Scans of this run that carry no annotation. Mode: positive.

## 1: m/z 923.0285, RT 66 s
over 40%:
565.9709, 677.9819, 789.9856, 923.0236
10 to 40%:
248.9185, 291.9586, 321.9315, 433.9455, 451.9525, 453.9567, 545.9619, 678.9789, 769.9777, 914.6477

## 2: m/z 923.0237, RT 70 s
over 40%:
321.9233, 565.9471, 677.9769, 789.9795
10 to 40%:
229.9247, 250.9079, 330.0092, 370.9783, 413.9360, 433.9370, 451.9401, 545.9472, 678.9714, 790.9699

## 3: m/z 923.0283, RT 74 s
over 40%:
677.9752, 789.9902
10 to 40%:
321.9331, 431.9510, 433.9521, 453.9604, 563.9647, 565.9604, 566.9374, 597.0824, 655.9795, 657.9707, 678.9745, 790.9860

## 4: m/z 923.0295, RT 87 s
over 40%:
565.9640, 677.9847, 678.9773, 789.9855
10 to 40%:
248.9178, 250.9131, 321.9258, 360.9211, 433.9364, 453.9455, 474.9236, 545.9569, 657.9637, 790.9943

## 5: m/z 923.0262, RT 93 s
over 40%:
565.9549, 657.9679, 677.9691, 789.9877, 923.0146
10 to 40%:
319.9229, 321.9262, 339.9381, 433.9407, 453.9414, 545.9587, 658.9554, 678.9714, 790.9897

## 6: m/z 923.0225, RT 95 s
over 40%:
565.9589, 677.9661, 789.9881, 923.0118
10 to 40%:
247.9377, 339.9369, 433.9432, 453.9386, 454.9326, 540.5453, 545.9603, 675.9850, 678.9646, 790.9971

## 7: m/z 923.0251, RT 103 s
over 40%:
321.9315, 677.9744, 789.9811
10 to 40%:
250.9104, 341.9365, 414.9341, 453.9454, 454.9370, 545.9415, 565.9616, 628.0176, 655.9676, 675.9704, 678.9476

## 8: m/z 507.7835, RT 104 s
over 40%:
314.1697, 363.1768
10 to 40%:
217.1219, 300.1390, 315.1716, 328.6831, 342.1880, 345.1699, 346.1544, 473.2290, 474.2145, 476.2615, 477.2600, 491.2342

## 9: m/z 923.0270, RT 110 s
over 40%:
321.9280, 565.9706, 677.9936, 789.9905, 923.0175
10 to 40%:
339.9461, 342.9251, 433.9424, 453.9492, 543.9630, 547.1760, 563.9558, 657.9660, 808.0226

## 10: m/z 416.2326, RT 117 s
over 40%:
155.0803, 202.1086, 216.1244
10 to 40%:
120.0790, 127.0837, 159.0641, 217.1270, 274.1478, 302.1507, 416.2291
up to 10%:
128.0898, 156.0925, 211.1419, 305.1087

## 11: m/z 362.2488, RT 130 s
over 40%:
350.2285, 359.2324, 359.7347
10 to 40%:
323.2139, 332.2244, 341.2219, 341.7206, 350.7346, 360.2340
up to 10%:
202.1049, 332.7191, 342.2198, 351.2271, 360.7307

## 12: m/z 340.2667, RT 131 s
over 40%:
182.1578, 210.1505, 213.1805, 227.1754
10 to 40%:
114.0902, 141.1128, 164.1450, 202.1070, 209.1684, 218.1724, 228.1844, 277.2319, 296.9211, 326.2806

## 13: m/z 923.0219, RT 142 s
over 40%:
677.9727, 789.9924, 923.0092
10 to 40%:
319.9267, 321.9406, 432.9409, 453.9556, 565.9624, 566.9620, 657.9841, 675.9828, 706.6348, 777.1777, 841.1376

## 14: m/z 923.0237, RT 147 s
over 40%:
677.9805, 789.9919, 923.0103
10 to 40%:
299.9339, 317.9453, 321.9299, 431.9678, 451.9573, 453.9452, 543.9565, 565.9620, 657.9821, 675.9700, 678.9645

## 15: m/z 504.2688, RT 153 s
over 40%:
504.2641
10 to 40%:
486.2560
up to 10%:
334.8497, 389.8003, 419.1144, 421.4373, 422.2333, 424.2500, 440.2431, 442.2575, 458.2681, 468.2464, 469.2432, 487.2607

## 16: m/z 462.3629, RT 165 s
over 40%:
362.2703, 462.3590
10 to 40%:
219.1819, 266.1737, 363.2714
up to 10%:
210.1195, 267.1744, 306.2058, 322.2411, 349.8158, 352.8651, 364.2919, 416.3134, 423.8126

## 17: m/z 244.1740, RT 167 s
over 40%:
244.1721
10 to 40%:
159.0688
up to 10%:
130.0632, 152.0553, 160.0810, 172.0758, 178.8966, 185.9008, 194.9108, 215.0509, 230.9314, 242.1562

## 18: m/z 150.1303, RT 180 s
over 40%:
135.1028, 150.1298
10 to 40%:
134.0949, 136.1075
up to 10%:
120.0803

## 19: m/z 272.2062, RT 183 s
over 40%:
272.2045
10 to 40%:
270.1882
up to 10%:
159.0716, 160.0736, 172.0779, 173.0867, 184.0769, 185.0839, 186.0908

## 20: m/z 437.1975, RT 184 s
over 40%:
437.1934
10 to 40%:
303.1180
up to 10%:
191.1382, 202.1006, 233.1500, 314.8571, 327.8708, 342.8610, 361.8524

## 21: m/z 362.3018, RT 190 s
over 40%:
283.2658, 302.1995, 340.3211
10 to 40%:
123.1223, 202.1071, 284.2698, 312.2589, 317.1502, 330.3889, 335.1555, 341.3312, 353.1699
up to 10%:
233.9443, 241.8985

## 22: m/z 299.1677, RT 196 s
over 40%:
161.0592, 184.0747, 215.8957, 230.9351, 259.0872

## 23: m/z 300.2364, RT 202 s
over 40%:
300.2346
10 to 40%:
298.2185
up to 10%:
184.0717, 194.9080, 267.9448, 295.0825

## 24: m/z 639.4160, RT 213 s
over 40%:
639.4073
up to 10%:
371.1599, 550.7355

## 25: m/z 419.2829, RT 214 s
over 40%:
419.2785
up to 10%:
333.1789, 340.3132, 393.2625, 417.1893

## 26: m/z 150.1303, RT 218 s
over 40%:
150.1272
10 to 40%:
135.1044
up to 10%:
134.0975, 136.1099

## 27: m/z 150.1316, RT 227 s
over 40%:
150.1285
10 to 40%:
135.1030
up to 10%:
120.0794, 122.0974, 134.0939, 135.0013, 136.1127

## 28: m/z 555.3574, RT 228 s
over 40%:
385.2189, 409.2905, 410.2922
10 to 40%:
169.0433, 211.1290, 239.1656, 283.2601, 357.1946, 358.1987, 433.1946, 469.2867, 474.7191, 513.2623, 552.5337

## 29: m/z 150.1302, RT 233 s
over 40%:
135.1031, 150.1286
10 to 40%:
136.1056
up to 10%:
120.0780, 122.0954, 134.0937

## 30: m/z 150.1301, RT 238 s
over 40%:
135.1033, 150.1283
up to 10%:
120.0785, 134.0937, 136.1065, 148.1071

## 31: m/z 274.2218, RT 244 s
over 40%:
258.1864, 259.1890
10 to 40%:
244.1680, 245.1778
up to 10%:
260.1979

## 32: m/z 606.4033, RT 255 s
over 40%:
606.3994
up to 10%:
314.7147, 458.3882, 565.4741, 603.4443, 603.9083, 604.4078, 604.8636

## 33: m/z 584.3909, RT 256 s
over 40%:
584.3868
up to 10%:
519.3077, 546.3481, 574.6834, 581.3676, 582.3702

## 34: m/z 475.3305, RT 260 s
over 40%:
306.1255, 362.1924
10 to 40%:
250.0650, 363.1924, 418.2504, 419.2566, 475.3256
up to 10%:
307.1301, 364.2195, 472.2649, 472.3780, 472.7576

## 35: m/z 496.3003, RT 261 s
over 40%:
496.3021
up to 10%:
195.0973, 352.9361, 419.2261, 494.2690, 494.4517

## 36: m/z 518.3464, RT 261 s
over 40%:
518.3488
10 to 40%:
515.3972
up to 10%:
354.2565, 477.3703, 516.3679

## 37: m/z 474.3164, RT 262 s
over 40%:
251.0502, 307.1140, 363.1725
10 to 40%:
252.0543, 362.1858, 364.1796, 419.2388, 471.3689, 472.3707
up to 10%:
306.1263, 308.1212, 431.2383, 433.2407, 472.2737

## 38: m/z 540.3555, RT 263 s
over 40%:
497.2805
10 to 40%:
441.2179, 498.2854
up to 10%:
496.2939, 499.2937

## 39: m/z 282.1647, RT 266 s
over 40%:
226.0986, 282.1624
10 to 40%:
198.0893
up to 10%:
119.0807, 120.0544, 180.0839, 183.0789, 227.0996, 267.1365

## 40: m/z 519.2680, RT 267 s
over 40%:
251.0452, 259.0876, 307.1227, 315.2302, 363.1826, 364.1739, 446.3988, 467.2425, 475.3141, 481.2832, 507.5716, 517.2935

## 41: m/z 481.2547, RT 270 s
over 40%:
479.2644
up to 10%:
337.1575, 341.2333, 342.8881, 423.2145, 439.3033

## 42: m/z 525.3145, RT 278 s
over 40%:
275.1183, 481.2848
10 to 40%:
229.1504, 270.2817, 482.2953, 522.4955, 523.2497, 523.3865

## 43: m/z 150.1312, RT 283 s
over 40%:
135.1033, 150.1289
10 to 40%:
134.0970
up to 10%:
120.0805, 136.1071

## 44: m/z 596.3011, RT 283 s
over 40%:
497.2762
10 to 40%:
441.2146, 481.2911, 498.2843
up to 10%:
283.2624, 311.2920, 312.3176, 537.3048, 575.2746, 593.5528

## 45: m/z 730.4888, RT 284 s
over 40%:
380.8017, 552.7698, 596.2826, 600.7470, 632.5409, 686.4305, 687.4368, 727.4789, 728.9644
10 to 40%:
728.4808

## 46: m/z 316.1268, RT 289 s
over 40%:
260.0589, 316.1227
10 to 40%:
262.0546
up to 10%:
127.0130, 154.0144, 163.1137, 197.0812, 244.2631, 261.0554, 300.0890, 300.2352, 301.0932, 302.0877, 305.3748

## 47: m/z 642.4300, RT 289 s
over 40%:
642.4211
up to 10%:
155.0883, 603.4360, 623.5433, 627.5556, 638.6224, 639.1380, 639.3986, 639.5397, 640.4078

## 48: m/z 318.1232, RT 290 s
over 40%:
260.0606, 316.1219, 316.2664, 318.1194
10 to 40%:
261.0625, 262.0572, 263.0576, 300.0929, 301.2355
up to 10%:
146.0780, 154.0260, 163.1158, 300.2298, 315.1882

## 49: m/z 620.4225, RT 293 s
over 40%:
285.1360, 329.2523, 340.3506, 576.3923, 577.1772, 577.4493, 578.4426, 579.4687, 581.4615, 582.4587, 618.3120, 618.4949

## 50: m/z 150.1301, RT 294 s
over 40%:
135.1049, 150.1290
up to 10%:
120.0800, 134.0970, 136.1076

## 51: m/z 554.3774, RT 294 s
over 40%:
551.3260, 552.3284
10 to 40%:
552.5421

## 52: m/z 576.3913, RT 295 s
over 40%:
576.3849
up to 10%:
419.4158, 442.8021, 520.6937, 535.2211, 535.3759, 547.7720, 573.5308, 574.5198, 574.8215

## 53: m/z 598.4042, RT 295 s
over 40%:
430.1634, 596.6016
10 to 40%:
260.1549, 269.2542, 413.2673, 532.8582, 554.3455, 595.4281, 596.3635

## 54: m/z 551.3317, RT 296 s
over 40%:
161.1098, 413.2697, 507.3136
10 to 40%:
136.1095, 259.1586, 272.1188, 301.1401, 309.2800, 414.2750, 485.3951, 495.2898, 508.3297, 549.3128, 549.5012

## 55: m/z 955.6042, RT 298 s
over 40%:
953.6726

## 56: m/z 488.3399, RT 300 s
over 40%:
308.9091, 447.2840, 449.2834, 484.2946, 485.3671, 486.5033
10 to 40%:
240.9316, 244.8911, 326.7680, 347.1786, 451.2973, 471.3044, 471.4705

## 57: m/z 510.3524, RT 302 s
over 40%:
507.3032, 508.3145
10 to 40%:
209.0770, 467.3409, 469.3717, 484.3324
up to 10%:
439.3367, 466.3237, 468.3361, 470.3594, 506.3324

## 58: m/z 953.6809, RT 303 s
over 40%:
481.2771, 495.3063, 521.7480, 616.6204, 661.4100, 677.3991
10 to 40%:
219.1727, 226.9790, 470.8087, 493.3398, 570.7897, 678.3912, 951.3342, 951.5645

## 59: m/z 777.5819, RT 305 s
over 40%:
344.8552, 466.4187, 555.7477, 697.3696, 700.7185, 775.5069

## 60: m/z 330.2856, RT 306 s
over 40%:
314.2465, 315.2524
10 to 40%:
172.0782, 300.2442, 328.1850

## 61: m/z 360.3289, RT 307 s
over 40%:
158.9644, 358.3513

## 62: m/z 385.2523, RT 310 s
over 40%:
273.1246
10 to 40%:
160.9964, 274.1257
up to 10%:
275.1198

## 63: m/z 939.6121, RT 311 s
over 40%:
219.1753, 661.4059, 937.5766
10 to 40%:
220.1798, 259.1696, 631.3922, 637.4088, 662.4058
up to 10%:
301.1795, 583.3593, 632.3981, 639.4240, 659.3863, 663.4089

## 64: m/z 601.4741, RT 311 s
over 40%:
328.1667, 601.4689
10 to 40%:
329.1684
up to 10%:
330.1850, 364.8168, 505.2903, 563.4295, 598.3881, 598.9130, 599.3779

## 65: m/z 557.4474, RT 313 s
over 40%:
136.1077, 553.8473, 554.5443, 554.8657, 555.4339
10 to 40%:
226.9493, 244.1800, 308.9017, 311.2804, 312.8803, 553.0038

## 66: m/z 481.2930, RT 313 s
over 40%:
441.2985
10 to 40%:
439.3174, 440.3061, 442.3026, 479.3725
up to 10%:
315.1494, 437.2987, 443.3161, 457.3015, 464.3597, 478.3097, 479.2517

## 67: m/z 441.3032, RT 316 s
over 40%:
439.3535, 441.3009
10 to 40%:
315.1551, 437.3266, 438.3285
up to 10%:
316.1637, 400.3087

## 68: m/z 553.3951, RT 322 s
over 40%:
550.6286, 553.3921
10 to 40%:
298.3523, 551.3781, 551.6371
up to 10%:
150.1276, 245.1709, 429.3589, 453.3838

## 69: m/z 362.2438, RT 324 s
over 40%:
362.2387
up to 10%:
158.9594, 359.3192

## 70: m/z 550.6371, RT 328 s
over 40%:
298.3466
10 to 40%:
481.3113, 510.3548

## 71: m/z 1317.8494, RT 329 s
over 40%:
880.5726, 885.0433, 917.0157, 1140.7108
10 to 40%:
765.3527, 1157.7697

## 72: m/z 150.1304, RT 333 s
over 40%:
135.1037, 150.1282
up to 10%:
134.0955, 136.1086

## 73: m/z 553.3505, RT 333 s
over 40%:
550.6281, 551.6287
10 to 40%:
497.2788
up to 10%:
244.1792, 270.2810, 298.3499, 441.2203, 442.2150, 498.2915, 551.3533

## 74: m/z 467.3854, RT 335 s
over 40%:
467.3855
10 to 40%:
465.3662
up to 10%:
232.1299

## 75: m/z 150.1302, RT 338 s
over 40%:
135.1041, 150.1279
10 to 40%:
134.0957
up to 10%:
120.0802, 136.1073

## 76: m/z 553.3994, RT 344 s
over 40%:
313.1807
10 to 40%:
314.1838
up to 10%:
263.1970, 315.1783, 550.6230, 551.6273

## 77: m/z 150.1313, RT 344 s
over 40%:
135.1039, 150.1291
10 to 40%:
134.0956, 136.1066
up to 10%:
121.0878

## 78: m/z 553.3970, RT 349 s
over 40%:
313.1817
10 to 40%:
314.1865, 550.6284, 551.6299
up to 10%:
263.1994, 315.1818

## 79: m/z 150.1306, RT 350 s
over 40%:
135.1051, 150.1282
up to 10%:
134.0955, 136.1067

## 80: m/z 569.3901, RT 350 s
over 40%:
569.3817
up to 10%:
226.9509, 329.1813, 401.1853, 402.1933, 526.3903, 566.3750, 566.5703, 567.2842, 567.5107

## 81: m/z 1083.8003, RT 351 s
over 40%:
313.1816, 553.3868
10 to 40%:
314.1818, 554.3925, 555.3906
up to 10%:
158.9702, 263.2012, 315.1741, 552.4036, 556.4084

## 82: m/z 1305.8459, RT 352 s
over 40%:
736.5794, 811.6030, 882.6192, 1127.7573, 1128.7361, 1145.7484, 1146.7671, 1159.7697
10 to 40%:
521.0420, 582.4890, 986.6639, 1147.7473, 1160.7606, 1249.8940

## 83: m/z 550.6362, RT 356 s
over 40%:
313.1847
10 to 40%:
298.3447, 312.1797, 314.1853, 507.3660, 509.3882

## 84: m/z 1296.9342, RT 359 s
over 40%:
1296.9216
10 to 40%:
1236.8885, 1237.8910
up to 10%:
528.4790, 556.4820, 639.5146, 677.3736, 710.5406, 711.5391, 727.6306, 785.6293, 897.6279, 966.7089, 1238.9031

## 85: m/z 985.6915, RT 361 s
over 40%:
985.6837
10 to 40%:
343.1866, 941.6574
up to 10%:
344.1916, 415.1946, 444.2324, 459.2225, 589.2864, 633.3111, 634.3109, 637.4938, 767.5648, 811.5969, 942.6623

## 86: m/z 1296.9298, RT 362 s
over 40%:
1296.9178
10 to 40%:
230.1527, 248.1615, 528.4800, 556.4720, 557.4750, 639.5118, 657.5195, 710.5468, 785.6125, 786.6166, 803.6234, 1236.9059, 1237.9077

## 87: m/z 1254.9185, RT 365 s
over 40%:
1254.9067
up to 10%:
430.9417, 635.3495, 713.5791, 735.4448, 881.7113, 942.7348, 943.7626, 1012.7655, 1083.8063, 1084.7942, 1210.8818, 1211.8593, 1236.9026

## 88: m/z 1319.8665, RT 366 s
over 40%:
503.2445, 764.3639, 1141.7477, 1142.7375, 1159.7596, 1160.7627
10 to 40%:
248.1669, 504.2473, 582.4841, 736.5629, 1161.7903, 1315.8384, 1316.8495, 1317.8402

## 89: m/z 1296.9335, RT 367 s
over 40%:
1236.8849, 1237.8895
10 to 40%:
528.4770, 564.2972, 663.3613, 710.5372, 727.6024, 785.6080, 951.7558, 965.7346, 1009.7623, 1238.8878
up to 10%:
557.4756, 1188.0927

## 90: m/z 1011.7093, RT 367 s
over 40%:
343.1824
10 to 40%:
226.9530, 298.9140, 371.2126, 575.3054, 590.2752, 602.2774, 633.3073, 690.5186, 734.5369, 793.5548, 837.6117, 967.6683, 968.6628

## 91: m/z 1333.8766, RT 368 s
over 40%:
1331.8444
10 to 40%:
362.9370, 517.2717, 778.3825, 840.5811, 882.6400, 1156.7777, 1174.7795, 1189.8334, 1199.7568, 1319.8160, 1328.8939, 1330.9310

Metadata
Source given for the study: Multiple
Acquired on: micrOTOF-Q II
Preparation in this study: Ethyl acetate extracts of isolate cultures; LC-MS on micrOTOF-Q II.
Study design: Soil bacterial isolates were grown in media with high or low phosphate, with or without Arabidopsis root exudate, to see how phosphate and exudate change their metabolites. Each isolate from box one of the library was extracted with ethyl acetate.
Strain: isolate 214
Medium: high phosphate medium with root exudate
Extract: ethyl acetate
Treatment: root exudate added
